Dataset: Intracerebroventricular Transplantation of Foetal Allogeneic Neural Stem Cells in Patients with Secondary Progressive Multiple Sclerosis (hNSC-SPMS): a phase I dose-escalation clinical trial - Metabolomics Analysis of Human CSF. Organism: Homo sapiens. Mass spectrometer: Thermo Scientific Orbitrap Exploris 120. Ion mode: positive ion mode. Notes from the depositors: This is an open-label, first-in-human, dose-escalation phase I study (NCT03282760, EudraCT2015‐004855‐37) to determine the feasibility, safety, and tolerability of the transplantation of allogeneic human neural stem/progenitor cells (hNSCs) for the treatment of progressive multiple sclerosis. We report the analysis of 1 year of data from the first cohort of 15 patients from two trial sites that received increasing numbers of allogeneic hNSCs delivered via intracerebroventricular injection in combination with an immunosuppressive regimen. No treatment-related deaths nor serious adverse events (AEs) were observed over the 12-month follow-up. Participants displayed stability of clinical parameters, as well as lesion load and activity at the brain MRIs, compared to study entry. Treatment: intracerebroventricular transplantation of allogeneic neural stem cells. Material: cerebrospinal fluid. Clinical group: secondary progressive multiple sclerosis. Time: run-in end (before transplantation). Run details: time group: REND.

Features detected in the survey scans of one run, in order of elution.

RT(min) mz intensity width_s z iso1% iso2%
1.77 230.1864 6.5e4 1 - - -
1.77 124.5328 5.9e4 2 - - -
1.77 105.9537 5.0e4 3 - - -
1.77 235.0263 4.5e4 2 - - -
1.77 115.5275 4.4e4 2 - - -
1.78 169.0971 9.8e4 2 - - -
1.78 146.1176 7.7e4 2 - - -
1.78 259.0137 7.1e4 3 - - -
1.78 259.1540 6.6e4 58 - - -
1.78 127.1119 4.2e4 2 - - -
1.78 121.9663 3.0e5 3 - - -
1.78 152.1070 2.2e5 1 - - -
1.78 159.0916 2.1e5 1 - - -
1.78 123.9645 1.9e5 3 - - -
1.78 146.0600 1.5e5 1 - - -
1.78 880.6025 1.3e5 1 - - -
1.78 115.9643 1.3e5 52 - - -
1.78 183.1128 8.6e4 2 - - -
1.78 173.0807 5.9e4 5 - - -
1.78 157.9885 5.1e4 6 - - -
1.78 257.1471 4.9e4 4 - - -
1.78 143.0703 4.4e4 14 - - -
1.78 153.0910 4.4e4 6 - - -
1.79 140.0683 3.7e5 2 - - -
1.79 316.2119 3.5e5 1 - - -
1.79 261.1445 3.1e5 1 - - -
1.79 99.0138 2.8e5 4 - - -
1.79 299.2581 2.3e5 68 - - -
1.79 163.0341 1.3e5 3 - - -
1.79 153.9485 1.1e5 49 - - -
1.79 231.1202 8.5e4 1 - - -
1.79 267.1955 6.5e4 65 - - -
1.79 158.0812 6.4e4 59 - - -
1.79 174.0292 5.9e4 2 - - -
1.79 88.0758 5.7e4 7 - - -
1.79 187.0964 5.6e4 18 - - -
1.79 113.0711 4.4e4 2 - - -
1.79 102.0096 4.0e4 4 - - -
1.79 411.0938 3.9e4 10 - - -
1.79 145.9792 3.8e4 2 - - -
1.79 170.4692 3.7e4 5 - - -
1.79 154.9903 4.9e5 6 - - -
1.79 305.1571 3.9e5 1 - - -
1.79 190.9793 3.0e5 30 - - -
1.79 244.1543 2.9e5 1 - - -
1.79 169.1336 2.7e5 1 - - -
1.79 283.1752 2.4e5 1 - - -
1.79 300.2021 2.2e5 1 - - -
1.79 192.9762 1.8e5 28 - - -
1.79 209.1648 1.1e5 1 - - -
1.79 115.0755 1.0e5 2 - - -
1.79 83.0604 5.8e4 3 - - -
1.79 365.1935 5.4e4 10 - - -
1.79 147.0309 5.0e4 6 - - -
1.79 213.1233 4.7e4 1 - - -
1.79 180.1011 4.2e4 2 - - -
1.79 80.0495 4.1e4 5 - - -
1.79 158.9860 4.0e4 8 - - -
1.79 295.1289 2.4e5 1 - - -
1.79 344.2279 1.7e5 1 - - -
1.79 158.1176 1.7e5 1 - - -
1.79 158.0964 1.5e5 2 - - -
1.79 349.1833 1.2e5 1 - - -
1.79 303.9993 9.2e4 1 - - -
1.79 327.2014 6.3e4 1 - - -
1.79 172.0402 5.5e4 1 - - -
1.79 229.1368 5.0e4 1 - - -
1.79 227.1252 4.8e4 2 - - -
1.79 222.1126 4.6e4 2 - - -
1.79 156.1019 3.9e4 7 - - -
1.80 183.0992 5.0e5 1 - - -
1.80 143.1067 1.3e5 1 - - -
1.80 150.1278 1.2e5 1 - - -
1.80 201.1099 7.0e4 1 - - -
1.80 167.1066 3.8e4 4 - - -
1.80 744.6798 1.8e5 1 - - -
1.80 744.7719 1.0e5 1 - - -
1.80 160.0968 7.5e4 2 - - -
1.80 134.0602 3.8e4 1 - - -
1.81 744.5896 8.7e4 2 - - -
1.81 835.9816 7.4e5 1 1 23 -
1.81 891.4474 7.3e5 1 - - -
1.81 891.5137 7.2e5 1 1 17 -
1.81 835.7947 7.2e5 1 1 14 -
1.81 955.1925 6.5e5 1 - - -
1.81 955.3354 6.3e5 1 - - -
1.81 836.0442 5.6e5 1 - - -
1.81 786.8063 5.6e5 1 - - -
1.81 891.3803 5.5e5 1 3 113 -
1.81 835.7317 5.2e5 1 1 24 -
1.81 954.9786 5.2e5 1 - - -
1.81 786.8657 5.0e5 1 - - -
1.81 955.4064 4.9e5 1 - - -
1.81 890.5141 4.6e5 1 - - -
1.81 954.1202 4.6e5 1 - - -
1.81 890.3809 4.3e5 1 - - -
1.81 953.9784 4.3e5 1 - - -
1.81 890.6473 4.1e5 1 - - -
1.81 954.0506 4.1e5 1 - - -
1.81 954.1929 4.1e5 1 - - -
1.81 835.1081 3.8e5 1 - - -
1.81 834.9207 3.5e5 1 - - -
1.81 836.1703 3.2e5 1 1 41 -
1.81 834.7939 3.0e5 1 - - -
1.81 955.5504 2.6e5 1 - - -
1.81 891.2477 2.2e5 1 - - -
1.81 787.0430 2.0e5 1 - - -
1.81 835.2319 1.9e5 1 - - -
1.81 947.8325 1.6e5 1 - - -
1.81 954.4773 1.3e5 1 - - -
1.81 838.9191 8.8e4 2 - - -
1.81 817.9121 7.6e4 2 - - -
1.82 890.4473 3.9e5 1 - - -
1.82 836.1068 3.6e5 1 - - -
1.82 890.5810 3.2e5 1 - - -
1.82 892.8474 1.7e5 1 - - -
1.82 836.9197 1.2e5 1 - - -
1.82 838.8525 5.8e4 2 - - -
1.82 893.5791 8.1e4 2 - - -
1.83 114.0915 7.4e5 1 - - -
1.83 737.7321 1.5e5 1 - - -
1.84 145.0495 4.5e5 9 - - -
1.84 99.0138 3.7e5 4 - - -
1.84 192.0655 2.7e5 1 - - -
1.84 199.9879 2.0e5 5 - - -
1.84 459.2566 1.9e5 2 - - -
1.84 189.1485 1.6e5 1 - - -
1.84 737.6205 1.5e5 1 - - -
1.84 184.1120 1.5e5 1 - - -
1.84 185.1285 1.4e5 1 - - -
1.84 151.9497 1.3e5 6 - - -
1.84 253.1408 1.3e5 2 - - -
1.84 737.5098 9.5e4 1 - - -
1.84 153.1274 8.9e4 1 - - -
1.84 153.9485 8.2e4 5 - - -
1.84 127.0755 7.5e4 6 - - -
1.84 130.9665 6.0e4 4 - - -
1.84 148.9770 5.1e4 1 - - -
1.84 163.0390 6.1e5 1 - - -
1.84 211.1304 3.8e5 1 - - -
1.84 95.0606 3.1e5 4 - - -
1.84 127.0391 2.5e5 10 - - -
1.84 171.1380 2.4e5 2 - - -
1.84 170.0964 1.5e5 18 - - -
1.84 176.9719 1.4e5 3 - - -
1.84 157.0835 1.4e5 2 - - -
1.84 171.9929 1.3e5 4 - - -
1.84 121.0649 1.3e5 6 - - -
1.84 239.1754 1.2e5 1 - - -
1.84 157.9885 8.3e4 6 - - -
1.84 170.1176 1.8e5 1 - - -
1.84 113.0169 1.7e5 15 - - -
1.84 115.0756 1.4e5 1 - - -
1.84 101.0600 1.3e5 1 - - -
1.84 111.0393 7.9e4 5 - - -
1.84 223.0939 6.4e4 1 - - -
1.85 385.2199 5.4e5 1 - - -
1.85 363.2378 4.4e5 1 - - -
1.85 269.1723 3.2e5 1 - - -
1.85 149.9528 2.3e5 7 - - -
1.85 169.0844 1.6e5 1 - - -
1.85 255.1565 1.4e5 2 - - -
1.85 283.1877 1.1e5 2 - - -
1.85 152.0473 8.8e4 6 - - -
1.85 143.0340 8.5e4 8 - - -
1.85 156.1019 8.3e4 4 - - -
1.85 112.5197 7.7e4 5 - - -
1.85 213.1418 5.7e5 2 - - -
1.85 102.0341 3.6e5 10 - - -
1.85 192.9762 2.2e5 8 - - -
1.85 115.9643 1.5e5 8 - - -
1.85 253.2162 1.3e5 13 - - -
1.85 113.0963 9.9e4 2 - - -
1.85 124.0394 9.9e4 6 - - -
1.85 200.9723 9.8e4 11 - - -
1.85 147.0309 7.8e4 5 - - -
1.85 158.9861 7.6e4 8 - - -
1.85 267.1201 7.1e4 1 - - -
1.85 178.9907 7.1e4 11 - - -
1.86 209.1285 2.6e5 1 - - -
1.86 269.1387 9.1e4 3 - - -
1.86 114.0551 8.7e4 12 - - -
1.86 102.0916 8.3e4 4 - - -
1.86 136.0619 7.9e4 10 - - -
1.86 295.1151 7.3e4 1 - - -
1.86 187.0965 6.9e4 4 - - -
1.86 185.0808 6.0e4 9 - - -
1.86 111.5193 3.5e5 14 - - -
1.86 94.0452 2.9e5 9 - - -
1.86 345.2272 1.9e5 1 - - -
1.86 255.2319 1.8e5 21 - - -
1.86 102.0552 1.7e5 11 - - -
1.86 227.1390 1.6e5 1 - - -
1.86 155.0703 6.4e4 8 - - -
1.86 75.0998 6.2e4 7 - - -
1.86 157.0859 4.8e4 2 - - -
1.87 118.0864 6.9e5 16 - - -
1.87 190.9793 3.7e5 8 - - -
1.87 99.0137 3.5e5 1 - - -
1.87 271.2268 3.5e5 16 1 22 -
1.87 119.0857 3.2e5 15 - - -
1.87 90.0085 2.3e5 9 - - -
1.87 299.2581 2.0e5 16 - - -
1.87 257.1681 1.8e5 2 - - -
1.87 297.2425 1.4e5 18 - - -
1.87 213.1112 8.2e4 4 - - -
1.87 411.0937 7.7e4 5 - - -
1.87 108.0152 7.2e4 5 - - -
1.87 766.8690 7.1e4 4 - - -
1.87 101.0963 6.5e4 4 - - -
1.87 115.0391 5.3e4 10 - - -
1.87 239.2370 4.9e4 15 - - -
1.87 283.2632 1.4e5 13 - - -
1.87 194.9751 1.4e5 8 - - -
1.87 110.0602 9.2e4 1 - - -
1.87 169.1223 8.0e4 4 - - -
1.87 209.1146 7.4e4 4 - - -
1.87 167.9634 7.3e4 5 - - -
1.87 764.0899 7.2e4 3 3 84 -
1.87 159.1128 4.6e4 12 - - -
1.87 341.2686 3.9e4 11 - - -
1.88 343.2116 3.0e5 15 - - -
1.88 405.2385 1.5e5 15 - - -
1.88 126.0551 8.5e4 9 - - -
1.88 859.4760 7.4e4 3 - - -
1.88 299.1489 7.3e4 1 - - -
1.88 155.9930 6.2e4 4 - - -
1.88 362.2255 6.2e4 9 - - -
1.88 123.0806 6.2e4 2 - - -
1.88 149.1172 6.9e5 1 - - -
1.88 98.0138 2.7e5 60 - - -
1.88 144.0656 1.8e5 14 - - -
1.88 156.9906 1.5e5 10 - - -
1.88 352.0726 1.4e5 1 - - -
1.88 169.0859 8.9e4 6 - - -
1.88 183.9882 5.5e4 4 - - -
1.88 143.1067 5.4e4 2 - - -
1.88 235.2057 5.1e4 7 - - -
1.88 149.9559 4.9e4 1 - - -
1.88 166.0862 4.5e4 8 - - -
1.88 187.1263 4.3e4 14 - - -
1.89 329.1596 7.1e5 16 - - -
1.89 97.5145 4.7e5 15 - - -
1.89 194.1152 2.7e5 2 - - -
1.89 197.1285 2.5e5 2 - - -
1.89 103.5078 1.6e5 6 - - -
1.89 172.1332 1.6e5 2 - - -
1.89 94.5024 1.2e5 7 - - -
1.89 862.7269 8.8e4 3 2 54 -
1.89 112.5196 7.9e4 3 - - -
1.89 167.1067 7.2e4 12 - - -
1.89 764.2012 6.7e4 2 - - -
1.89 158.0812 6.7e4 7 - - -
1.89 442.2496 6.5e4 3 - - -
1.89 283.1149 6.4e4 2 - - -
1.89 112.9670 6.2e4 9 - - -
1.89 116.1071 6.1e4 3 - - -
1.89 185.1535 5.1e4 1 - - -
1.89 105.5201 5.0e4 9 - - -
1.89 172.9773 4.3e4 2 - - -
1.89 99.0138 4.3e5 1 - - -
1.89 165.0910 1.8e5 1 - - -
1.89 273.0969 1.3e5 15 - - -
1.89 128.0707 9.9e4 12 - - -
1.89 84.0809 8.8e4 11 - - -
1.89 303.0584 8.4e4 6 - - -
1.89 267.0427 7.1e4 2 - - -
1.89 237.2213 6.6e4 11 - - -
1.89 155.1066 6.3e4 10 - - -
1.89 217.0342 5.4e4 11 - - -
1.89 241.1799 5.0e4 5 - - -
1.89 150.0142 4.4e4 1 - - -
1.89 215.1253 5.3e5 1 - - -
1.89 131.9743 2.9e5 12 - - -
1.89 114.0173 2.8e5 6 - - -
1.89 862.9787 1.2e5 3 - - -
1.89 281.1721 1.0e5 3 - - -
1.89 862.8531 9.2e4 4 - - -
1.89 862.6014 9.1e4 1 - - -
1.89 341.3051 6.5e4 19 - - -
1.89 441.1886 5.1e4 4 - - -
1.89 225.1123 4.1e4 3 - - -
1.89 107.0199 3.8e4 6 - - -
1.90 273.1673 4.5e5 1 - - -
1.90 109.1014 1.4e5 1 - - -
1.90 330.1629 1.2e5 15 - - -
1.90 251.1853 1.1e5 1 - - -
1.90 279.2318 5.7e4 13 - - -
1.90 173.9816 5.5e4 5 - - -
1.90 487.1097 4.6e4 18 - - -
1.90 295.1152 4.5e4 2 - - -
1.90 285.2424 4.4e4 15 - - -
1.90 183.1380 4.3e4 1 - - -
1.90 100.0395 4.2e4 2 - - -
1.90 669.1753 4.1e4 11 - - -
1.90 213.1598 4.8e5 1 - - -
1.90 99.0139 4.5e5 6 - - -
1.90 201.1850 1.2e5 1 - - -
1.90 223.1692 9.7e4 1 - - -
1.90 95.5018 9.2e4 8 - - -
1.90 171.9847 9.2e4 6 - - -
1.90 265.1045 7.7e4 4 - - -
1.90 537.1498 7.5e4 13 - - -
1.90 179.1064 4.8e4 6 - - -
1.90 610.1842 4.1e4 2 - - -
1.91 102.5093 3.0e5 8 - - -
1.91 137.1326 2.3e5 1 - - -
1.91 269.2112 2.0e5 17 - - -
1.91 93.5040 1.9e5 10 - - -
1.91 112.5279 1.3e5 18 - - -
1.91 153.1274 1.1e5 1 - - -
1.91 183.9880 7.3e4 2 - - -
1.91 175.0341 4.6e5 3 - - -
1.91 118.5278 3.5e5 15 - - -
1.91 441.2460 3.0e5 2 - - -
1.91 100.0759 2.6e5 14 - - -
1.91 89.0084 1.7e5 14 - - -
1.91 445.2774 1.4e5 2 - - -
1.91 104.5072 9.7e4 7 - - -
1.91 146.0812 6.6e4 10 - - -
1.91 135.1169 6.3e4 1 - - -
1.91 311.0091 5.6e4 2 - - -
1.91 235.0940 4.7e4 2 - - -
1.91 104.0708 4.6e4 4 - - -
1.91 113.5175 3.8e4 2 - - -
1.91 194.1176 3.7e4 2 - - -
1.92 426.2181 4.0e5 22 - - -
1.92 115.0157 1.6e5 8 - - -
1.92 141.0911 8.3e4 7 - - -
1.92 155.9935 8.0e4 8 - - -
1.92 285.2043 7.3e4 3 - - -
1.92 208.1316 6.7e4 2 - - -
1.92 213.1485 6.2e4 3 - - -
1.92 282.2792 5.4e4 16 - - -
1.92 267.1201 5.3e4 2 - - -
1.92 113.0711 5.1e4 2 - - -
1.92 223.0939 4.8e4 2 - - -
1.92 95.0857 3.8e4 2 - - -
1.92 140.0683 4.3e5 16 - - -
1.92 171.0139 3.1e5 1 - - -
1.92 554.1762 3.0e5 17 - - -
1.92 314.2326 1.4e5 1 - - -
1.92 327.2166 1.1e5 2 - - -
1.92 556.1727 7.5e4 20 - - -
1.92 631.1925 6.9e4 17 - - -
1.92 259.1541 6.5e4 14 - - -
1.92 172.0055 5.4e4 9 - - -
1.92 309.2063 5.0e4 1 - - -
1.92 251.2006 5.0e4 6 - - -
1.92 536.1658 4.5e4 3 - - -
1.92 303.2530 4.1e4 5 - - -
1.93 109.0226 6.3e5 15 - - -
1.93 628.1952 4.6e5 14 - - -
1.93 585.2711 3.9e5 1 1 33 -
1.93 194.0300 2.6e5 1 - - -
1.93 111.5220 2.1e5 17 - - -
1.93 291.1958 1.1e5 1 - - -
1.93 311.2197 6.3e4 5 - - -
1.93 277.1046 5.5e4 3 - - -
1.93 76.0393 5.1e4 8 - - -
1.93 337.1623 4.8e4 8 - - -
1.93 209.1536 4.6e4 5 - - -
1.93 138.0550 4.3e4 2 - - -
1.93 339.1417 4.3e4 5 - - -
1.93 109.5218 3.8e5 12 - - -
1.93 367.2091 3.1e5 2 - - -
1.93 267.1566 2.7e5 2 - - -
1.93 88.5092 2.4e5 15 - - -
1.93 376.2021 2.3e5 1 - - -
1.93 153.0546 2.2e5 2 - - -
1.93 287.0173 1.7e5 2 - - -
1.93 265.0354 1.5e5 2 - - -
1.93 225.0429 1.2e5 1 - - -
1.93 127.1119 1.1e5 3 - - -
1.93 227.1642 8.2e4 2 - - -
1.93 314.2690 6.4e4 3 - - -
1.93 109.5243 5.8e4 14 - - -
1.93 309.1310 4.9e4 5 - - -
1.93 119.0295 4.8e4 3 - - -
1.93 239.1280 4.4e4 2 - - -
1.93 187.1329 4.2e4 3 - - -
1.93 197.1172 4.1e4 8 - - -
1.93 345.2272 3.3e5 1 - - -
1.93 158.0634 3.0e5 1 - - -
1.93 90.0085 2.2e5 9 - - -
1.93 205.0708 1.6e5 1 - - -
1.93 239.1615 1.3e5 2 - - -
1.93 116.0151 1.1e5 8 - - -
1.93 145.1223 7.9e4 3 - - -
1.93 201.9910 7.9e4 2 - - -
1.93 201.1122 6.4e4 5 - - -
1.93 157.0859 3.9e4 3 - - -
1.94 150.0444 6.6e5 1 - - -
1.94 159.9692 5.4e5 1 - - -
1.94 191.0709 3.9e5 1 - - -
1.94 169.0347 3.9e5 1 - - -
1.94 302.0201 3.6e5 1 - - -
1.94 223.9884 3.4e5 21 - - -
1.94 158.9640 3.3e5 1 - - -
1.94 361.2222 2.9e5 15 - - -
